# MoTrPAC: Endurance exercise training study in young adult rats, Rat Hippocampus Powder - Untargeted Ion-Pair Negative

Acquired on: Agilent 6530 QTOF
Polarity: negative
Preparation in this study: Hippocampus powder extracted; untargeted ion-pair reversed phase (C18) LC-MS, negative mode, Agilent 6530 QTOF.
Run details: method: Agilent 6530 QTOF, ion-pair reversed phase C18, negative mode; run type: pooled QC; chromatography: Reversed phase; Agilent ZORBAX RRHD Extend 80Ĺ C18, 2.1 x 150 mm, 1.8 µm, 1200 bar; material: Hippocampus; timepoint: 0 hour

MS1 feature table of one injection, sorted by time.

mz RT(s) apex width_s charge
1128.034 880 1.9e3 7 1
398.147 880 1.8e3 7 -
554.453 880 1.7e3 5 -
563.128 880 1.6e3 8 -
1198.040 880 1.5e3 9 -
1180.044 880 1.5e3 6 -
1052.025 880 1.4e3 9 1
374.164 880 1.4e3 5 -
1058.034 880 1.4e3 9 -
314.169 880 1.3e3 5 -
982.022 880 1.1e3 14 -
1044.028 880 1.1e3 9 -
642.156 880 1.1e3 5 -
1014.020 880 1.1e3 14 -
1034.033 880 1.1e3 11 -
611.381 880 1.1e3 5 -
1008.027 880 1.0e3 20 -
1120.039 880 1.0e3 11 -
1107.027 880 9.7e2 7 -
1022.031 880 9.4e2 13 -
1115.029 880 9.4e2 11 -
1155.024 880 8.8e2 6 -
1085.039 880 8.1e2 8 -
652.080 881 3.1e3 7 -
1155.190 881 2.3e3 6 1
586.328 881 2.0e3 16 -
560.151 881 1.7e3 7 -
483.128 881 1.6e3 7 -
1192.040 881 1.6e3 10 -
1132.031 881 1.6e3 10 -
468.282 881 1.5e3 16 -
1116.033 881 1.5e3 6 -
1032.034 881 1.3e3 9 -
1142.036 881 1.3e3 9 -
1178.043 881 1.2e3 10 -
908.018 881 1.1e3 5 -
1191.039 881 1.0e3 10 -
568.103 881 9.4e2 6 -
516.969 881 9.0e2 26 -
962.012 881 8.7e2 15 -
1099.026 881 8.4e2 10 -
492.322 881 8.4e2 10 -
992.007 882 1.7e3 8 1
985.000 882 1.6e3 14 -
1170.035 882 1.5e3 16 -
143.990 882 1.3e3 14 -
607.378 882 1.3e3 8 -
602.334 882 1.2e3 8 -
1164.039 882 1.1e3 10 -
811.598 882 1.1e3 16 -
1060.030 882 1.0e3 10 -
382.130 882 1.0e3 10 -
323.169 882 1.0e3 12 -
618.304 882 9.6e2 23 -
1036.023 882 9.2e2 11 -
976.020 882 8.7e2 9 -
938.016 882 8.0e2 8 -
803.278 882 7.9e2 7 -
397.227 883 2.8e3 4 -
603.309 883 1.8e3 5 -
1144.026 883 1.3e3 13 -
1070.023 883 1.0e3 15 -
1169.033 883 9.5e2 14 -
510.331 883 9.1e2 23 -
526.317 884 2.6e3 6 -
667.625 884 2.5e3 46 -
441.253 884 1.9e3 4 -
600.335 884 1.5e3 5 -
1166.029 884 1.3e3 13 -
100.934 884 1.2e3 11 -
1098.027 884 1.1e3 18 -
472.338 884 1.1e3 8 -
1072.028 884 1.0e3 7 -
965.996 884 1.0e3 9 -
1081.020 884 8.2e2 7 -
789.244 885 2.4e3 4 -
959.197 885 2.1e3 4 -
874.220 885 1.8e3 5 -
914.068 885 1.7e3 4 -
1123.001 885 1.5e3 9 -
953.040 885 1.5e3 12 -
652.331 885 1.3e3 5 -
1130.028 885 1.2e3 13 -
1147.032 885 1.1e3 14 -
1114.034 885 1.0e3 13 -
986.009 885 9.8e2 9 -
587.328 885 8.6e2 14 -
559.954 885 8.4e2 18 -
946.023 885 8.2e2 6 -
1166.696 886 3.3e3 8 -
401.898 886 2.3e3 7 -
485.279 886 2.3e3 8 -
579.309 886 2.2e3 3 -
556.292 886 1.9e3 10 -
576.328 886 1.5e3 7 -
632.286 886 1.4e3 24 -
1174.024 886 1.3e3 7 -
1078.033 886 1.2e3 8 -
316.921 886 1.2e3 35 -
868.063 886 1.2e3 17 -
